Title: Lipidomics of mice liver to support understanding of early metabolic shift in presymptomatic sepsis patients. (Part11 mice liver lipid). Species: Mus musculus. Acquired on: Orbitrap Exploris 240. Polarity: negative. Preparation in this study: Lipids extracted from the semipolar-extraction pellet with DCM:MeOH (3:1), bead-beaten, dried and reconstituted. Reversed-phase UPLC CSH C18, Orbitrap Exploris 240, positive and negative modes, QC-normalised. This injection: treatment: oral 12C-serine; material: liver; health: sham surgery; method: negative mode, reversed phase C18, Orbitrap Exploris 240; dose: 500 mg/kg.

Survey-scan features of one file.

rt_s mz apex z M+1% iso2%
754 1139.154 1.4e5 - - -
754 1050.283 1.4e5 - - -
756 829.643 1.7e5 1 59 -
758 1051.173 2.5e5 1 82 -
761 1053.169 2.3e5 - - -
761 502.859 1.6e5 - - -
762 1102.087 7.8e5 1 67 52
762 1100.089 6.1e5 1 110 -
762 1112.117 1.8e5 1 68 -
762 1110.118 1.8e5 - - -
762 239.949 1.6e5 - - -
763 1017.197 1.3e5 - - -
764 1093.058 5.1e5 1 78 58
764 1090.060 4.8e5 1 92 -
765 1024.178 2.3e5 - - -
765 896.154 2.0e5 1 52 -
765 434.872 1.5e5 - - -
766 1030.190 6.0e5 - - -
766 1085.164 5.1e5 1 47 -
766 1032.189 1.8e5 - - -
766 570.847 1.8e5 - - -
767 1092.058 6.7e5 - - -
767 794.570 2.6e5 1 51 14
769 249.978 3.9e5 1 7 -
769 235.926 3.8e5 - - -
769 239.949 1.7e5 - - -
769 225.897 1.5e5 - - -
769 352.853 1.4e5 - - -
775 200.859 1.2e5 - - -
777 818.570 1.7e5 1 48 19
777 610.541 1.4e5 - - -
778 882.622 4.6e5 1 58 -
780 1055.091 1.4e5 - - -
781 1102.088 7.0e5 1 67 40
781 1057.091 1.9e5 1 74 42
781 1100.089 6.1e5 1 90 -
781 1110.118 2.3e5 1 80 55
782 1127.170 2.2e5 1 103 90
783 1056.092 1.5e5 - - -
783 1053.166 1.4e5 1 105 98
783 1143.141 6.0e5 1 61 31
783 1024.178 2.6e5 - - -
783 806.103 2.1e5 - - -
784 1088.156 3.6e5 1 95 86
784 1037.195 1.8e5 1 87 93
784 294.885 1.7e5 - - -
785 878.143 9.6e5 1 49 22
785 804.106 3.8e5 - - -
785 1066.136 2.4e5 1 46 -
785 232.915 1.5e5 - - -
785 762.369 1.4e5 - - -
785 1141.150 1.1e6 - - -
785 752.340 3.1e5 1 39 91
785 680.515 1.6e5 - - -
786 753.474 4.4e5 1 52 -
786 1091.157 1.7e5 1 78 -
786 297.153 1.5e5 - - -
787 681.512 6.6e5 1 42 -
787 1230.205 5.5e5 1 110 80
787 1152.189 3.4e5 - - -
787 1120.206 2.9e5 1 40 -
787 1151.188 2.7e5 - - -
787 749.499 1.6e5 1 54 -
787 1193.096 1.5e5 1 119 -
787 1097.210 1.5e5 - - -
787 797.481 1.3e5 - - -
787 671.483 1.2e5 - - -
787 1154.187 3.4e5 - - -
787 1180.198 3.2e5 1 65 -
787 1146.094 2.2e5 - - -
787 1156.186 2.1e5 - - -
787 1350.139 2.1e5 1 106 73
787 339.199 2.0e5 - - -
787 607.328 1.8e5 - - -
787 1349.138 1.4e5 - - -
787 1099.198 1.3e5 - - -
788 1236.145 4.6e5 1 105 -
788 917.186 1.9e5 - - -
788 1223.185 1.9e5 - - -
788 1292.164 1.9e5 - - -
788 1148.092 1.7e5 - - -
788 1087.217 1.4e5 - - -
788 1158.178 1.4e5 1 69 -
788 1218.139 1.3e5 - - -
789 683.172 4.1e5 1 50 -
789 1290.172 3.6e5 - - -
789 639.127 1.8e5 - - -
789 1188.158 6.9e5 1 72 -
790 304.914 1.0e6 - - -
790 1133.251 6.0e5 1 99 -
790 440.889 5.8e5 - - -
790 227.495 5.4e5 - - -
790 1212.264 5.3e5 1 100 -
790 878.213 5.2e5 - - -
790 1112.247 4.3e5 - - -
790 1114.246 4.2e5 - - -
790 372.901 3.2e5 - - -
791 953.122 8.8e5 1 93 61
791 1200.186 7.2e5 - - -
791 1219.217 7.0e5 1 120 79
